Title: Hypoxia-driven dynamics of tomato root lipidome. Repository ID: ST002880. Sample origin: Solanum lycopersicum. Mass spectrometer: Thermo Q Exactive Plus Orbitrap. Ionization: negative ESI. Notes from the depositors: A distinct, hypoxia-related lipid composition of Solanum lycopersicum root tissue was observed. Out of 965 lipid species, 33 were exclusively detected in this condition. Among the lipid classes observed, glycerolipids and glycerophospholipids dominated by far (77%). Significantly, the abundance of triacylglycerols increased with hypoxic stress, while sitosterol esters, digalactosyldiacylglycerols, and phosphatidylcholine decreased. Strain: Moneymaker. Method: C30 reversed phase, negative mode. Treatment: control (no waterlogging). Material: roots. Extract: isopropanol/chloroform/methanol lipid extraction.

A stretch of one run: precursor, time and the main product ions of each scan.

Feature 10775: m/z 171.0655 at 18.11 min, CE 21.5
> 115.973, 11
> 118.016, 9
> 127.075, 100
> 127.111, 13
> 171.066, 56

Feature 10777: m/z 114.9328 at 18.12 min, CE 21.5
> 68.994, 11
> 97.930, 12
> 99.924, 76
> 114.933, 100

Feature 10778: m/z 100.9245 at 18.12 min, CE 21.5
> 99.924, 27
> 100.899, 1
> 100.925, 24
> 100.932, 100

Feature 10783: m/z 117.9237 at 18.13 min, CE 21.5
> 99.924, 58
> 100.924, 9
> 117.927, 100

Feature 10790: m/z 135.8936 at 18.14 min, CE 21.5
> 66.648, 3
> 93.033, 7
> 97.267, 12
> 98.196, 2
> 135.894, 100

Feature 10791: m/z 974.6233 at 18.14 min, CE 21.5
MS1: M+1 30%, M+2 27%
> 100.932, 14
> 115.919, 42
> 158.974, 100

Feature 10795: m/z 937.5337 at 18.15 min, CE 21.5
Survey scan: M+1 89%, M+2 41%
> 541.210, 18
> 612.223, 2
> 613.230, 1
> 891.529, 8
> 937.533, 100

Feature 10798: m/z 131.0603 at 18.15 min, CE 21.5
> 85.064, 6
> 87.044, 14
> 98.938, 4
> 99.924, 21
> 113.925, 75
> 131.060, 100

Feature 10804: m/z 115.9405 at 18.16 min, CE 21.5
> 70.785, 12
> 99.924, 100

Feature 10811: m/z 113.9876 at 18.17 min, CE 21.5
> 68.994, 100
> 69.998, 80
> 97.930, 50
> 113.988, 17

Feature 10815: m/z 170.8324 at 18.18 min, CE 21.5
> 82.882, 2
> 105.967, 3
> 109.064, 4
> 127.075, 22
> 127.110, 2
> 170.832, 100

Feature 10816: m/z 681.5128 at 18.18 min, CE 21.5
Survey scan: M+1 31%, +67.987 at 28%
> 83.049, 83
> 120.048, 54
> 163.032, 77
> 255.233, 61
> 279.232, 100

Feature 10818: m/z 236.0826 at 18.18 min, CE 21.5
> 73.092, 7
> 87.924, 10
> 91.930, 23
> 95.863, 7
> 103.919, 19
> 174.008, 29
> 176.024, 81
> 178.040, 100
> 203.865, 8
> 203.940, 7
> 204.939, 18
> 221.169, 7
> 236.083, 22

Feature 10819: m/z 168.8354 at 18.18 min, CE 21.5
> 68.911, 72
> 68.916, 45
> 71.049, 8
> 97.064, 4
> 125.059, 6
> 125.096, 58
> 168.835, 100

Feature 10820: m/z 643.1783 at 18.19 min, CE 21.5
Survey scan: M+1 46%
> 70.941, 19
> 100.932, 13
> 115.919, 46
> 158.974, 100
> 352.144, 4

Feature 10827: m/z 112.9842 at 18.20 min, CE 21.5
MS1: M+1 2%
> 68.994, 100
> 112.984, 10

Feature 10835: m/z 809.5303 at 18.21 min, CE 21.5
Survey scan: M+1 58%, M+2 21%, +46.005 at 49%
> 163.033, 100
> 545.285, 17

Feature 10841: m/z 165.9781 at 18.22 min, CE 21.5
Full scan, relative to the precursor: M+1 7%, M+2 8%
> 57.974, 1
> 134.006, 1
> 165.978, 100

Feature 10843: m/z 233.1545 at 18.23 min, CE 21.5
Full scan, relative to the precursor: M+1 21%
> 66.954, 1
> 158.886, 1
> 200.939, 1
> 222.950, 1
> 231.045, 1
> 233.154, 100

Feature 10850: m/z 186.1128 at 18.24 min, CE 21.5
> 57.060, 3
> 65.912, 3
> 76.109, 3
> 97.064, 4
> 99.924, 5
> 105.058, 4
> 125.096, 54
> 139.888, 4
> 141.903, 4
> 142.897, 25
> 147.060, 3
> 158.892, 37
> 169.086, 4
> 186.113, 100

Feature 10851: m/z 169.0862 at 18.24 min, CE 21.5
> 97.064, 16
> 125.059, 19
> 125.096, 100
> 169.086, 51

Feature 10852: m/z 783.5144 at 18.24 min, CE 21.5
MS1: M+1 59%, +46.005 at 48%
> 163.033, 100
> 545.285, 15

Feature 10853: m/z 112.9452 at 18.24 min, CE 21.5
> 68.994, 100

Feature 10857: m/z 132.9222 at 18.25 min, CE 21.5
> 68.958, 9
> 100.932, 9
> 115.919, 100
> 132.922, 18

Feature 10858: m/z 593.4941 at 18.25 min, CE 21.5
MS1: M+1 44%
> 65.941, 1
> 65.945, 6
> 593.494, 100

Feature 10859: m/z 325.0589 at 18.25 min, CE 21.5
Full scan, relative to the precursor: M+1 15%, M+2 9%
> 162.025, 29
> 163.032, 16
> 325.059, 100

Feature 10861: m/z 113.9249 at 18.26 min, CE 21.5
> 68.994, 27
> 69.998, 24
> 70.974, 2
> 97.930, 11
> 113.925, 100

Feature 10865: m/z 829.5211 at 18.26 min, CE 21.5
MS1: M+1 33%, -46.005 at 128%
> 158.974, 5
> 163.033, 100
> 386.351, 5
> 545.285, 37
> 783.511, 18

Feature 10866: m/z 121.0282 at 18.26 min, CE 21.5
> 94.028, 5
> 113.868, 3
> 121.028, 100

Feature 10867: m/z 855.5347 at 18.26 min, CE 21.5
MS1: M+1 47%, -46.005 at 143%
> 122.121, 5
> 163.033, 100
> 219.242, 14
> 545.286, 33
> 809.529, 10

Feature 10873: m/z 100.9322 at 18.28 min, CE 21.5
> 69.962, 2
> 69.967, 1
> 100.932, 100

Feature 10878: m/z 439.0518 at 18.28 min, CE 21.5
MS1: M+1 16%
> 68.994, 7
> 69.976, 24
> 69.980, 14
> 112.984, 80
> 325.059, 100
> 395.386, 6

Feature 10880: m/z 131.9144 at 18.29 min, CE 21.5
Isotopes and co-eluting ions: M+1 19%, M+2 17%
> 99.924, 8
> 100.932, 8
> 115.919, 100

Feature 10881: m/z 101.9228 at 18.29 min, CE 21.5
> 99.924, 93
> 101.923, 100

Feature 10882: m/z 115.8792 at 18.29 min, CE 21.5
> 71.008, 7
> 99.924, 100

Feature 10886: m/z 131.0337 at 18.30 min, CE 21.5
> 85.064, 8
> 87.044, 18
> 98.938, 6
> 99.924, 26
> 113.925, 100
> 131.034, 6

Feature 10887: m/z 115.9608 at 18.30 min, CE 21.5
> 99.924, 100
> 115.960, 5

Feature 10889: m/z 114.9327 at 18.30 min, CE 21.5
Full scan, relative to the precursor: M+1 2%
> 68.994, 9
> 97.930, 10
> 99.924, 62
> 114.933, 100

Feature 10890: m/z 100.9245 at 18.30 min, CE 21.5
> 99.924, 27
> 100.902, 1
> 100.925, 24
> 100.932, 100
> 100.967, 1

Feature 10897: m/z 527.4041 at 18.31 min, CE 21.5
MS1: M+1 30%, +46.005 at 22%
> 86.112, 2
> 131.835, 2
> 147.056, 4
> 163.032, 23
> 447.396, 2
> 499.411, 11
> 527.402, 100

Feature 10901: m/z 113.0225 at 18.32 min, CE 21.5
> 68.994, 100

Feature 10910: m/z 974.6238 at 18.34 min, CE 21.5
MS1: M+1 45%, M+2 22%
> 100.932, 16
> 115.919, 45
> 158.974, 100

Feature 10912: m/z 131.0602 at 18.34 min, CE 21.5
> 85.064, 6
> 87.044, 13
> 98.938, 3
> 99.924, 24
> 113.925, 66
> 131.060, 100

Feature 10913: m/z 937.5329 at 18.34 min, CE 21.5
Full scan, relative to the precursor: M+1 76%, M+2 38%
> 71.003, 11
> 71.007, 5
> 118.023, 2
> 161.872, 2
> 409.985, 3
> 541.210, 15
> 637.670, 3
> 710.249, 4
> 891.526, 8
> 937.534, 100

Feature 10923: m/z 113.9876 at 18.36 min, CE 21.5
> 68.994, 100
> 69.998, 91
> 97.930, 38
> 113.988, 18

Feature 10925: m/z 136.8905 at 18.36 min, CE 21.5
> 63.464, 1
> 70.782, 4
> 70.786, 5
> 86.594, 1
> 93.033, 22
> 95.344, 1
> 110.584, 1
> 136.891, 100

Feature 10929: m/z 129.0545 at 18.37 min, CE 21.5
> 84.937, 22
> 85.028, 43
> 99.893, 13
> 99.925, 100
> 101.023, 16
> 129.054, 23

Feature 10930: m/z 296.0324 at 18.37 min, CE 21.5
> 151.839, 3
> 239.007, 3
> 296.032, 100

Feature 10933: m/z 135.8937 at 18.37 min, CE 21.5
> 55.986, 4
> 76.017, 5
> 92.050, 5
> 93.033, 13
> 135.894, 100

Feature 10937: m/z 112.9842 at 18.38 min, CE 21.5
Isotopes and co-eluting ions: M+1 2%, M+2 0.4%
> 68.994, 100
> 112.984, 10

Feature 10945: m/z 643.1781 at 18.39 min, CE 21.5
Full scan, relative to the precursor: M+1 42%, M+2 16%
> 100.932, 17
> 115.919, 45
> 158.975, 100

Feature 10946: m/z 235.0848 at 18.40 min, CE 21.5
> 57.040, 16
> 70.938, 44
> 70.943, 51
> 90.932, 62
> 102.932, 37
> 103.919, 21
> 106.927, 33
> 128.984, 52
> 145.016, 100
> 146.959, 57
> 159.884, 22
> 173.011, 23
> 202.939, 31

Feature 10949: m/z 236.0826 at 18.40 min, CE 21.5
> 65.908, 8
> 91.930, 36
> 103.919, 28
> 112.984, 8
> 146.937, 12
> 174.009, 26
> 176.024, 92
> 178.040, 100
> 203.940, 19
> 204.939, 12
> 236.083, 28

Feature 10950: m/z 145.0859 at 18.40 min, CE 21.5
> 99.924, 6
> 100.932, 67
> 101.932, 8
> 115.919, 100
> 116.919, 11
> 116.927, 6

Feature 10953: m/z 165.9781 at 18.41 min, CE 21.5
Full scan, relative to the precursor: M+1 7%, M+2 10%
> 57.974, 1
> 134.006, 1
> 165.978, 100

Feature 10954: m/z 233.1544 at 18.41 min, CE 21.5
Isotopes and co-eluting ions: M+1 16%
> 83.048, 1
> 162.969, 1
> 188.942, 1
> 200.938, 1
> 201.940, 1
> 211.098, 1
> 233.154, 100

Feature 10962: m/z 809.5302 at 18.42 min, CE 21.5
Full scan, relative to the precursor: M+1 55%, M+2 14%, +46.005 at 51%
> 163.033, 100
> 545.284, 10

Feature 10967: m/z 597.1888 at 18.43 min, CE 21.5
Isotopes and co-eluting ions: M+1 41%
> 58.949, 6
> 61.904, 5
> 100.932, 21
> 112.984, 19
> 115.919, 34
> 158.975, 100
> 438.327, 7
> 459.816, 7
> 564.864, 6

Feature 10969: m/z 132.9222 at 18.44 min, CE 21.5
> 100.932, 10
> 115.919, 100
> 116.920, 4
> 132.922, 20

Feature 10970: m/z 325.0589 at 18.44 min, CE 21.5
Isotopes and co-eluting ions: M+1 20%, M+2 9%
> 162.025, 30
> 163.033, 15
> 325.059, 100
